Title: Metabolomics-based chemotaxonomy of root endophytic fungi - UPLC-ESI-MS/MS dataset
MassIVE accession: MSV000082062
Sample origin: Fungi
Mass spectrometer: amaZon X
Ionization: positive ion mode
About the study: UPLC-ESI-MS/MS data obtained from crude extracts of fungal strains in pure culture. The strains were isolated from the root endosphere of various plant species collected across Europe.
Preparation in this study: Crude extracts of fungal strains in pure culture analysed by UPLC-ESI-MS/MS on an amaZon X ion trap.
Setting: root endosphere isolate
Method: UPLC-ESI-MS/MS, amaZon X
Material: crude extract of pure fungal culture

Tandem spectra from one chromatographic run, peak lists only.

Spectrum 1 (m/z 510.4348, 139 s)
Product m/z,abundance
380.024,100
425.048,81
492.011,68
381.033,49
423.989,43
409.054,38
339.018,34
464.005,26
406.110,19
408.028,18
466.030,17
282.003,17
390.949,16
263.960,16

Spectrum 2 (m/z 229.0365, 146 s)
Product m/z,abundance
211.061,100
167.058,96
125.098,46
149.061,34
129.106,33
165.070,30
147.124,26
153.064,25
171.037,23
185.034,23
193.049,23
109.104,21
111.093,14
212.074,11

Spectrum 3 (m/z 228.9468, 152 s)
Product m/z,abundance
167.056,100
211.059,93
125.107,62
147.106,34
185.053,33
149.086,32
109.112,29
165.104,27
171.085,26
129.091,25
153.068,25
193.067,19
137.149,17
212.057,11

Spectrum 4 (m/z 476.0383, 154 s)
Product m/z,abundance
362.086,100
363.072,16
361.104,10
376.005,9
247.021,5
440.946,5
249.022,4
413.024,3
415.946,3
359.973,3
342.959,2
374.012,2
465.991,2
248.007,2

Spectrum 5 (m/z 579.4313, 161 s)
Product m/z,abundance
449.101,100
451.001,86
509.039,67
419.985,57
560.973,54
446.058,54
560.029,50
450.146,50
460.076,50
452.038,47
515.067,47
517.034,44
478.105,44
428.066,44

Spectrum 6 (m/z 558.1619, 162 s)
Product m/z,abundance
538.968,100
495.116,79
466.993,68
514.069,68
497.101,67
484.958,57
330.037,53
536.001,52
500.142,50
547.378,48
470.919,48
498.107,48
513.058,42
350.992,38

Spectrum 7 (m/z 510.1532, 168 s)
Product m/z,abundance
438.027,100
465.024,53
491.038,50
420.053,50
492.034,45
423.044,41
439.006,31
408.046,29
380.012,29
421.980,28
421.016,27
493.097,25
380.990,24
425.071,21

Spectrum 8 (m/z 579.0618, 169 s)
Product m/z,abundance
449.019,100
450.070,78
562.054,37
560.069,32
561.026,28
546.028,26
516.043,23
452.060,22
418.952,21
506.036,19
450.960,19
519.975,18
478.043,17
515.058,17

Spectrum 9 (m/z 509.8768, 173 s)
Product m/z,abundance
380.009,100
407.076,87
490.017,68
465.010,68
492.027,61
490.968,53
423.102,51
422.046,46
446.046,44
281.969,42
450.044,40
493.100,40
447.036,38
380.995,38

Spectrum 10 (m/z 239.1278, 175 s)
Product m/z,abundance
165.021,100
177.014,77
193.018,50
221.024,40
195.083,36
111.071,35
179.055,21
203.016,20
151.017,16
178.015,16
136.984,15
123.082,15
129.088,15
166.057,14

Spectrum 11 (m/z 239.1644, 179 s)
Product m/z,abundance
177.057,100
165.076,60
195.031,38
221.085,24
179.039,20
193.049,17
149.041,16
137.072,15
175.017,15
129.066,14
218.953,13
203.140,12
178.071,10
153.119,8

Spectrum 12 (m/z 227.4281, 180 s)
Product m/z,abundance
209.096,100
191.056,70
183.060,33
169.030,25
167.073,15
153.055,15
181.054,12
179.148,8
141.051,8
101.066,7
149.108,6
165.085,6
127.036,6
111.118,5
